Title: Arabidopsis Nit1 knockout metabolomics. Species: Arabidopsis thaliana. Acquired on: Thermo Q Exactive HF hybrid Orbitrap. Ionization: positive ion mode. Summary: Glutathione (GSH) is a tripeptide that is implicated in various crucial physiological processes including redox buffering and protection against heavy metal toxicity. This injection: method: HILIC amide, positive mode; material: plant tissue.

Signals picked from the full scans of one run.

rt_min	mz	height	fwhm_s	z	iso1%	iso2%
3.93	88.0758	4.1e6	9	-	-	-
3.94	104.1071	5.8e5	17	-	-	-
3.97	106.0500	7.8e5	7	-	-	-
3.97	309.1007	6.2e5	10	1	15	-
4.01	214.1020	7.5e5	8	-	-	-
4.02	88.0758	3.9e6	6	-	-	-
4.02	84.0445	1.3e6	7	-	-	-
4.06	381.0443	1.4e6	5	1	14	13
4.06	92.0370	1.1e6	5	-	-	-
4.06	362.0641	8.6e5	7	-	-	-
4.06	427.1372	7.1e5	17	-	-	-
4.07	106.0500	7.3e5	10	-	-	-
4.07	312.1656	6.3e5	17	1	15	-
4.08	118.0653	2.0e6	6	-	-	-
4.08	162.0551	1.9e6	7	1	9	-
4.12	84.0445	1.3e6	2	-	-	-
4.13	171.1210	5.7e5	53	-	-	-
4.15	142.1228	7.4e5	47	-	-	-
4.15	274.0747	5.4e5	12	-	-	-
4.15	314.1813	4.2e6	11	1	12	2
4.15	188.1283	3.0e6	63	1	10	-
4.15	118.0652	2.0e6	25	-	-	-
4.15	335.1105	9.6e5	10	-	-	-
4.15	135.1017	7.7e5	11	-	-	-
4.15	214.1020	6.6e5	15	-	-	-
4.17	319.1367	6.4e5	11	-	-	-
4.18	88.0758	4.0e6	10	-	-	-
4.18	61.0399	1.0e6	17	-	-	-
4.19	84.0445	1.3e6	3	-	-	-
4.19	225.0871	7.1e5	6	1	12	-
4.19	134.0813	6.9e5	11	-	-	-
4.21	270.1187	9.6e5	7	1	12	-
4.21	111.0554	5.6e5	46	-	-	-
4.22	327.0117	4.1e6	4	1	11	7
4.22	401.1213	1.9e6	7	-	-	-
4.22	116.0708	1.8e6	51	1	6	2
4.22	425.1576	1.8e6	7	-	-	-
4.22	291.0480	1.7e6	4	1	10	7
4.22	411.1056	1.6e6	6	1	22	-
4.22	84.0445	1.3e6	7	-	-	-
4.22	381.0951	1.2e6	8	1	20	12
4.22	385.1473	1.2e6	6	-	-	-
4.22	226.0843	1.2e6	6	1	8	6
4.22	409.1840	1.0e6	7	1	21	-
4.22	437.1069	9.4e5	5	1	19	-
4.22	275.0739	9.1e5	3	-	-	-
4.22	210.1103	7.9e5	5	-	-	-
4.22	311.0377	7.7e5	4	1	9	-
4.22	222.0200	6.0e5	5	-	-	-
4.24	184.0641	1.2e6	6	1	6	-
4.24	421.1330	5.8e5	5	-	-	-
4.26	230.9905	5.3e6	5	1	7	8
4.26	144.9823	3.7e6	29	-	-	-
4.26	130.1592	2.2e6	21	-	-	-
4.26	104.1071	1.2e6	18	-	-	-
4.26	399.1511	2.7e6	6	1	20	10
4.26	339.0845	2.5e6	6	-	-	-
4.26	318.1550	2.4e6	13	-	-	-
4.26	380.1919	1.5e6	9	-	-	-
4.26	257.0424	1.2e6	6	-	-	-
4.26	720.5546	7.9e5	18	-	-	-
4.26	115.0755	7.2e5	6	-	-	-
4.26	156.1021	6.2e5	66	-	-	-
4.26	322.0182	5.6e5	4	-	-	-
4.26	323.1105	5.4e5	5	-	-	-
4.26	621.1585	5.4e5	6	1	30	-
4.26	241.0684	5.3e5	6	-	-	-
4.27	102.1279	4.6e6	3	-	-	-
4.28	106.0500	8.4e5	8	-	-	-
4.29	236.1130	1.4e6	7	1	8	-
4.29	147.0765	1.0e6	8	1	4	-
4.29	301.1396	9.7e5	4	-	-	-
4.30	210.0611	3.6e6	7	1	8	-
4.30	784.5829	1.0e6	4	1	43	-
4.30	284.0624	8.7e5	6	1	10	-
4.31	351.1015	5.6e5	4	1	25	-
4.32	782.5693	4.3e6	4	1	47	-
4.32	360.1657	1.1e6	8	1	20	-
4.32	834.5402	1.1e6	4	1	51	27
4.32	160.0758	7.5e5	10	1	12	-
4.32	243.1229	6.6e5	4	-	-	-
4.32	225.1122	6.2e5	4	-	-	-
4.32	106.0500	6.2e5	3	-	-	-
4.32	191.1027	6.1e5	5	-	-	-
4.34	780.5540	5.4e6	5	1	47	-
4.35	77.0390	5.7e5	31	-	-	-
4.37	778.5388	5.3e6	3	1	48	-
4.37	758.5694	4.2e6	4	1	39	-
4.37	291.1740	4.0e6	7	1	13	6
4.37	404.2283	1.6e6	10	1	19	-
4.37	390.1763	1.5e6	14	1	21	-
4.37	800.5074	1.1e6	6	1	45	13
4.37	193.0862	8.6e5	14	-	-	-
4.37	756.5544	4.6e6	4	1	49	-
4.37	136.0619	2.0e6	2	-	-	-
4.38	379.0962	9.6e5	5	-	-	-
4.40	170.1177	4.0e6	18	-	-	-
4.40	268.1394	3.2e6	6	-	-	-
4.40	104.1071	1.7e6	2	-	-	-
4.40	289.0688	1.6e6	5	1	10	7
